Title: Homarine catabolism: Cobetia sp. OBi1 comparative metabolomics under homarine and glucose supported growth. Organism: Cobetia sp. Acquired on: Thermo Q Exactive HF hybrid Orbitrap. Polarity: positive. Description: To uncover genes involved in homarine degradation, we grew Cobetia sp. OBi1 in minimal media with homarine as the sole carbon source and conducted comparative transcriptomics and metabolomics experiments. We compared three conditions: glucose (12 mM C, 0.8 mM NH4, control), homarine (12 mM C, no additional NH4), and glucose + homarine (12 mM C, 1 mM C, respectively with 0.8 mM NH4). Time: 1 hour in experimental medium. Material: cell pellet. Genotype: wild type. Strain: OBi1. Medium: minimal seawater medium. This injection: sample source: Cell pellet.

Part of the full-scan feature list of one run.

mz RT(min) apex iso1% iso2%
142.637 9.45 1.2e6 - -
143.528 9.45 1.1e6 - -
143.170 9.45 8.7e5 - -
143.208 9.46 8.3e5 - -
142.956 9.46 6.6e5 - -
97.076 9.47 2.2e7 - -
98.084 9.47 7.7e5 - -
142.641 9.47 6.3e5 - -
143.207 9.47 5.8e5 - -
98.073 9.47 2.1e5 - -
285.156 9.49 1.2e7 14 -
144.079 9.49 1.1e7 6 -
165.064 9.49 1.7e6 - -
143.524 9.49 5.9e5 - -
202.138 9.49 2.8e5 - -
143.081 9.50 1.5e9 7 -
161.092 9.50 1.0e7 6 -
68.050 9.50 1.1e6 - -
92.037 9.50 3.4e5 - -
535.137 9.50 2.6e5 - -
144.066 9.52 1.3e6 - -
221.059 9.52 4.0e5 - -
227.081 9.52 2.9e5 - -
287.044 9.52 2.1e5 - -
102.055 9.52 1.9e5 - -
142.954 9.54 9.0e5 - -
142.921 9.54 6.4e5 - -
181.037 9.54 3.3e5 - -
84.045 9.54 2.7e5 - -
723.051 9.54 1.9e5 - -
142.637 9.55 9.3e5 - -
712.068 9.57 1.1e6 - -
98.084 9.57 6.2e5 - -
88.064 9.57 2.5e5 - -
227.078 9.57 2.4e5 - -
393.050 9.60 2.0e5 - -
60.045 9.61 6.9e5 - -
501.055 9.61 1.5e5 - -
589.420 9.61 1.4e5 - -
550.063 9.63 4.6e5 - -
391.054 9.63 2.3e5 - -
607.060 9.63 1.6e5 - -
606.062 9.63 1.4e5 - -
552.060 9.64 8.6e5 - -
555.056 9.64 4.7e5 52 37
446.054 9.64 4.1e5 - -
283.050 9.64 2.0e5 - -
554.556 9.64 1.6e5 - -
713.067 9.66 9.0e6 15 80
717.061 9.66 4.2e6 - -
709.073 9.66 3.7e6 12 -
707.076 9.66 9.2e5 - -
554.057 9.66 7.4e5 - -
721.055 9.66 6.0e5 - -
285.047 9.66 2.8e5 - -
713.565 9.66 1.3e5 - -
712.568 9.66 1.2e5 - -
90.061 9.66 1.1e5 - -
442.060 9.66 9.1e4 - -
711.070 9.67 7.8e6 - -
719.058 9.67 1.9e6 - -
338.050 9.67 8.1e5 - -
340.047 9.67 6.8e5 - -
336.053 9.67 5.7e5 - -
342.044 9.67 3.3e5 - -
499.058 9.67 2.0e5 - -
448.051 9.67 1.9e5 - -
497.060 9.67 1.6e5 - -
419.552 9.67 1.6e5 - -
418.554 9.67 1.3e5 - -
718.022 9.67 9.3e4 - -
604.065 9.67 9.2e4 - -
553.059 9.69 8.5e5 - -
551.062 9.69 6.4e5 - -
179.040 9.69 6.4e5 - -
444.057 9.69 2.9e5 - -
339.049 9.69 1.5e5 - -
60.058 9.69 1.2e5 - -
366.549 9.69 1.1e5 - -
311.548 9.70 9.4e4 - -
60.064 9.72 3.9e5 - -
718.058 9.72 3.3e5 - -
608.059 9.72 1.0e5 - -
177.043 9.74 6.1e5 - -
605.064 9.74 2.0e5 - -
609.057 9.74 9.4e4 - -
420.550 9.75 9.2e4 - -
160.133 9.81 2.3e5 - -
146.117 9.81 1.7e5 - -
247.058 9.88 2.0e6 7 2
98.985 9.88 3.4e5 - -
140.011 9.88 2.1e5 - -
212.095 9.90 2.3e6 7 -
250.988 9.91 8.7e5 - -
185.092 9.91 1.1e5 9 -
239.139 9.91 1.0e5 15 -
265.004 9.91 1.0e5 - -
162.076 9.93 6.2e5 7 3
269.040 9.93 3.8e5 7 -
203.103 9.93 3.7e5 7 -
344.091 9.93 2.2e5 15 4
291.022 9.93 1.5e5 - -
276.196 9.93 1.2e5 21 -
173.092 9.95 1.3e5 - -
80.948 9.96 1.3e5 - -
171.113 9.98 4.3e5 10 -
296.046 9.98 3.0e5 - -
353.936 9.98 1.6e5 - -
204.087 9.98 1.4e5 10 -
183.074 9.98 1.2e5 - -
74.061 10.00 3.0e5 - -
89.108 10.03 1.1e5 - -
120.066 10.06 3.3e6 4 -
102.055 10.06 4.4e5 5 -
164.029 10.06 2.4e5 - -
131.082 10.06 9.1e4 - -
74.061 10.08 3.7e5 4 -
115.123 10.09 1.1e5 9 -
125.071 10.16 2.8e5 8 -
174.011 10.18 1.3e5 - -
142.098 10.22 4.2e6 6 -
130.047 10.22 7.8e5 2 5
124.087 10.22 7.6e5 6 -
152.029 10.22 1.6e5 - -
81.045 10.25 9.2e4 - -
146.081 10.32 7.2e5 7 -
812.140 10.32 1.3e5 29 -
100.076 10.34 2.1e5 6 -
112.062 10.34 1.5e5 - -
105.074 10.34 9.6e4 - -
279.101 10.39 4.6e5 12 5
132.102 10.39 2.9e5 6 -
104.071 10.46 2.3e6 - -
234.077 10.46 2.4e5 8 9
260.161 10.46 9.0e4 12 -
203.053 10.50 3.9e5 7 -
346.197 10.51 4.8e6 17 2
105.043 10.51 1.6e5 - -
383.116 10.51 1.2e5 - -
174.087 10.53 2.8e5 7 -
64.016 10.53 2.7e5 - -
261.058 10.55 8.9e4 - -
157.074 10.56 2.2e6 6 -
219.048 10.56 2.5e5 8 -
261.108 10.56 1.2e5 12 -
156.077 10.58 1.2e6 6 12
111.069 10.58 5.9e5 6 -
110.072 10.58 3.5e5 6 10
263.070 10.61 1.4e5 12 -
648.273 10.63 1.3e5 34 -
291.069 10.64 7.0e6 10 2
88.076 10.64 1.0e6 5 -
559.149 10.64 9.8e5 21 7
307.043 10.64 6.2e5 12 -
190.107 10.64 1.4e5 - -
341.102 10.64 1.2e5 17 -
261.145 10.66 1.2e5 - -
369.046 10.66 9.0e4 20 -
131.082 10.67 2.4e6 6 -
358.134 10.67 1.6e6 14 3
161.092 10.67 1.3e6 7 -
194.085 10.67 1.6e5 - -
315.148 10.67 1.0e5 17 -
90.055 10.69 1.2e7 0 1
144.066 10.69 6.5e5 7 -
91.059 10.69 3.7e5 - -
134.081 10.69 2.8e5 7 -
88.040 10.69 1.6e5 - -
93.074 10.71 3.3e6 3 -
361.153 10.71 3.8e5 13 -
180.087 10.71 1.1e5 - -
364.091 10.71 9.4e4 - -
286.113 10.72 1.9e7 10 2
314.145 10.72 9.3e5 - -
85.029 10.72 6.2e5 - -
97.029 10.72 4.5e5 - -
145.050 10.72 3.3e5 7 -
269.087 10.72 3.1e5 8 -
127.039 10.72 2.6e5 - -
554.193 10.72 1.4e5 29 -
109.029 10.72 1.3e5 - -
163.060 10.72 9.9e4 - -
106.087 10.77 1.6e5 - -
290.135 10.78 3.5e5 - -
102.055 10.80 4.6e5 6 -
130.050 10.81 5.7e7 6 1
84.045 10.81 1.1e7 5 -
101.071 10.81 1.2e6 - -
415.156 10.81 9.8e4 - -
147.076 10.83 9.5e7 6 1
171.076 10.83 5.1e6 8 -
120.066 10.83 3.6e6 4 -
148.074 10.83 7.0e5 - -
74.061 10.83 2.8e5 - -
131.047 10.83 2.3e5 - -
80.050 10.83 1.2e5 - -
205.130 10.83 1.2e5 - -
309.129 10.84 1.8e5 - -
293.145 10.87 1.5e5 - -
581.130 10.89 1.2e5 - -
